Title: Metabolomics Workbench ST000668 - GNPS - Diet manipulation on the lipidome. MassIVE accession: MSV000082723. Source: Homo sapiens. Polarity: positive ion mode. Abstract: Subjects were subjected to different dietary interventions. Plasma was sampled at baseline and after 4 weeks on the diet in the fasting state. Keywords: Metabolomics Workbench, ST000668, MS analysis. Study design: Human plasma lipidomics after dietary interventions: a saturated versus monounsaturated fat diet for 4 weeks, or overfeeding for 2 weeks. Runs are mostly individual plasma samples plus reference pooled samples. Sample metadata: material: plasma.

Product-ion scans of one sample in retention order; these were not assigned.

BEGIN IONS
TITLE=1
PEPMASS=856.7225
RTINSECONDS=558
184.0724 14
369.3507 11
439.3767 5
463.3786 5
545.4534 3
547.4721 3
575.4995 7
600.5092 4
625.5152 3
641.6290 6
643.6382 10
696.5908 18
717.5922 2
717.6945 31
736.5716 4
736.6437 26
736.7310 4
856.7189 100
END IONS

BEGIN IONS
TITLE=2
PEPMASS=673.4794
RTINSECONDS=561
303.2309 8
367.3344 8
369.3500 100
370.3530 10
371.3563 8
638.6113 10
647.4578 6
647.5753 71
671.5764 66
END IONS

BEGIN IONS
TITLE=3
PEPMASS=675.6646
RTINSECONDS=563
360.3519 43
640.6259 100
642.2803 9
658.6387 5
675.6649 22
END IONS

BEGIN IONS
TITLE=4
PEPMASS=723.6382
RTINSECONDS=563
59.0626 6
680.6178 21
681.6231 100
723.6371 23
END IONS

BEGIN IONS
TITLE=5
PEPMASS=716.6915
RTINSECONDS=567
59.0627 23
716.6898 100
END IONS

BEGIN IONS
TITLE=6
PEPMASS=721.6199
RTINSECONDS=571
59.0626 18
277.2155 4
295.2259 9
317.2080 8
369.3514 37
478.3860 10
492.4009 3
663.5659 13
685.5505 62
685.6206 3
721.6226 100
END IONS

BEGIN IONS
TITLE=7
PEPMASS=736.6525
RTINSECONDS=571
369.3506 16
663.5654 6
685.5511 31
721.4822 7
721.6219 100
736.6548 6
END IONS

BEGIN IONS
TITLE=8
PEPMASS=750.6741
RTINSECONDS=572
88.1127 20
369.3500 8
663.5712 3
685.5530 22
721.4802 6
721.6219 72
736.5941 4
736.6530 8
750.6728 100
END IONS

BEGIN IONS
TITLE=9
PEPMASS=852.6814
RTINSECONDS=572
184.0733 6
685.5531 12
721.6219 41
736.6530 6
750.5576 16
750.6731 100
852.6845 43
END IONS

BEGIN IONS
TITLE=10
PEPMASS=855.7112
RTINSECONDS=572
59.0624 6
184.0733 18
685.5524 13
721.6222 40
736.6440 6
750.5538 18
750.6721 100
852.6832 96
855.7043 80
END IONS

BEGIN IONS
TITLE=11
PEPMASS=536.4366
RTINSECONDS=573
149.0232 100
167.0335 10
279.1575 5
391.2826 13
536.4346 11
END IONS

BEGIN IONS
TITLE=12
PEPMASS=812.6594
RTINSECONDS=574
184.0724 64
197.0798 14
369.3497 30
467.4069 24
491.4060 15
493.4234 10
495.4411 12
519.4390 13
536.4348 23
547.4682 18
575.5027 12
708.6214 21
712.6401 25
751.6396 14
764.5869 25
764.6752 100
768.5853 46
768.6612 30
END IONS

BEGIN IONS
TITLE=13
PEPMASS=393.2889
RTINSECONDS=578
57.0714 9
71.0875 7
149.0222 100
150.0270 44
151.0264 27
171.0365 6
177.0063 12
177.0418 29
195.0168 42
195.0534 43
219.0562 44
219.0872 14
219.1024 6
237.0648 22
279.0912 52
279.1454 12
279.1643 7
393.2870 12
END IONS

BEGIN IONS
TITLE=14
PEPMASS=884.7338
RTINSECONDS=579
519.4395 6
543.4390 10
545.4519 11
573.4859 12
575.4996 5
597.4835 6
599.5019 14
601.5154 5
758.5651 26
787.5990 28
787.6610 13
801.6783 13
823.6754 9
840.7033 100
884.7277 24
END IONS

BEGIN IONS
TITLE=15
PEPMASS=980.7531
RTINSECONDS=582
897.6899 100
907.7396 14
921.6909 66
921.7601 43
963.7242 38
980.7476 18
END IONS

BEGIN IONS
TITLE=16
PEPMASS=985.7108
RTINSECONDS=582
291.2285 11
655.4912 14
897.6906 100
898.6890 4
907.7375 14
921.6937 67
921.7608 47
963.7222 88
980.7504 24
985.7074 27
END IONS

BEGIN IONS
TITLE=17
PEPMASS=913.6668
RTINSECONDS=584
810.5948 10
813.6823 13
821.6597 100
913.6625 12
END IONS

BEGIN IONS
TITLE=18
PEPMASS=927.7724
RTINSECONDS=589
601.5201 9
912.7632 11
923.7095 100
927.7679 24
END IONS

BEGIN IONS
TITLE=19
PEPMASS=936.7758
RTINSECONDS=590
59.0622 7
601.5172 7
625.5159 10
912.7628 9
919.7327 4
923.7063 78
926.7180 11
926.8129 3
927.7239 11
927.7654 29
936.7803 100
END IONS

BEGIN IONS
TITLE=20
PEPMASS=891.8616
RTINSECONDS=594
493.4214 9
495.4380 30
519.4366 23
521.4521 8
547.4689 26
549.4846 5
575.4999 51
577.5141 11
603.5294 8
766.6907 7
792.7017 100
862.6948 13
862.7552 39
END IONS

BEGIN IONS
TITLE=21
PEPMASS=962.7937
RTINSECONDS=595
922.7800 100
939.6797 14
939.8082 58
962.7996 11
END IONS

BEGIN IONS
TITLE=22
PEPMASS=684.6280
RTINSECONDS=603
135.1185 9
147.1142 10
175.1509 4
203.1742 6
369.3497 100
667.6128 15
684.6283 19
END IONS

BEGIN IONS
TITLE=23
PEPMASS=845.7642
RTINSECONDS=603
369.3507 18
545.4535 8
546.4585 14
547.4701 52
548.4744 100
549.4858 12
550.4874 22
571.4696 8
572.4732 19
573.4850 13
574.4900 27
575.5020 5
576.5036 10
599.5020 23
600.5049 65
602.5198 9
810.7005 6
828.7131 50
END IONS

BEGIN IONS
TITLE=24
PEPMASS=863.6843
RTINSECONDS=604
546.4572 6
547.4693 22
548.4733 38
549.4855 4
550.4896 9
572.4731 8
573.4827 6
574.4907 11
576.5028 4
599.4990 10
600.5040 25
828.7136 12
845.7383 100
863.6910 19
END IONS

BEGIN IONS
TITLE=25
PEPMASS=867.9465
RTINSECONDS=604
197.0814 4
546.4598 6
547.4678 14
548.4730 35
550.4879 9
572.4708 5
573.4824 5
574.4888 9
576.5065 4
599.5038 10
600.5065 19
828.7153 12
845.7382 100
863.6891 48
END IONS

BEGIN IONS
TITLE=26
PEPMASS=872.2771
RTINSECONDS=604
548.4725 7
572.4729 10
573.4841 43
574.4896 100
575.4958 82
576.5046 70
577.5076 38
597.4852 21
598.4886 66
599.4946 53
600.5044 34
601.5069 20
602.5186 6
837.7198 7
845.7369 27
854.7288 30
855.7308 60
863.6929 11
END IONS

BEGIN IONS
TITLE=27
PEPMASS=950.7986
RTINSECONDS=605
599.5007 8
925.7203 34
925.7946 25
940.8257 100
950.7935 9
END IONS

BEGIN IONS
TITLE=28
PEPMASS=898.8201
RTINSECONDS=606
597.4855 11
598.4884 40
599.4954 64
600.5033 83
601.5076 93
602.5200 41
603.5224 44
832.7339 11
863.7361 9
879.7347 18
881.7455 100
895.8906 6
END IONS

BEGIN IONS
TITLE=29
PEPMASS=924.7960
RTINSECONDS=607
901.7220 49
911.7767 17
924.7952 100
END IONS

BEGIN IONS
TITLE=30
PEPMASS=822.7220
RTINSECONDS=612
521.4551 18
522.4584 13
523.4694 64
524.4738 32
525.4772 31
547.4708 56
548.4725 37
549.4791 59
550.4888 11
551.4952 14
575.5004 51
576.5054 28
577.5089 46
578.5208 4
579.5247 5
820.7365 100
END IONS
